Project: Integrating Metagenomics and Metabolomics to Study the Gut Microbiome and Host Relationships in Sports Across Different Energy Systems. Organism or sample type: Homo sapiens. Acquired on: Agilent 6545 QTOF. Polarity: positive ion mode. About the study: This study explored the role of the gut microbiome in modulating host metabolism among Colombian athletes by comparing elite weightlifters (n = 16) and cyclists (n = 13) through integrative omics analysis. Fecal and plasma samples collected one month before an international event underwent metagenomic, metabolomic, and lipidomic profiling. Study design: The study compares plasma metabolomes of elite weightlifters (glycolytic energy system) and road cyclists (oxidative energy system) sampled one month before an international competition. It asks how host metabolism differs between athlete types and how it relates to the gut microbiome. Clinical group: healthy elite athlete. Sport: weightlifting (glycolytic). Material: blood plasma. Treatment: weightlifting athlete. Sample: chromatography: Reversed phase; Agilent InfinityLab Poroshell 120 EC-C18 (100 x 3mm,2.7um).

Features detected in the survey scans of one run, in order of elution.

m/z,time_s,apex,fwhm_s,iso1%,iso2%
330.247,593,1.2e3,4,-,-
67.998,596,1.2e3,30,-,-
184.073,597,1.8e3,8,-,-
316.369,597,1.7e3,11,-,-
102.946,597,1.6e3,10,-,-
106.086,597,1.4e3,7,-,-
147.065,598,6.8e3,4,-,-
846.441,598,6.4e3,4,57,-
129.055,598,5.6e3,4,-,-
133.065,598,5.6e3,4,-,-
105.070,598,4.9e3,5,-,-
104.062,598,4.8e3,5,-,-
295.119,598,4.3e3,4,-,-
397.202,598,4.2e3,4,-,-
460.270,598,3.7e3,4,-,-
117.070,598,3.5e3,4,-,-
103.054,598,3.4e3,6,-,-
91.054,598,3.4e3,4,-,-
111.045,598,3.2e3,4,-,-
446.254,598,3.1e3,4,33,-
263.128,598,3.0e3,4,-,-
214.254,598,1.7e3,5,-,-
77.039,598,2.8e3,10,-,-
117.935,598,1.6e3,20,-,-
207.139,598,1.1e3,5,-,-
177.128,599,6.5e3,5,15,-
149.060,599,4.6e3,6,-,-
273.110,599,3.1e3,7,-,-
195.065,599,1.7e3,3,-,-
159.117,599,1.7e3,7,-,-
70.942,599,1.6e3,29,-,-
1079.001,599,1.2e3,10,-,-
302.306,600,1.4e3,7,-,-
150.063,600,1.1e3,6,-,-
121.064,601,2.7e3,99,-,-
95.049,601,1.3e3,8,-,-
167.070,602,2.4e3,5,-,-
243.139,602,1.5e3,5,-,-
106.086,603,7.1e3,4,-,-
121.028,603,3.1e3,5,-,-
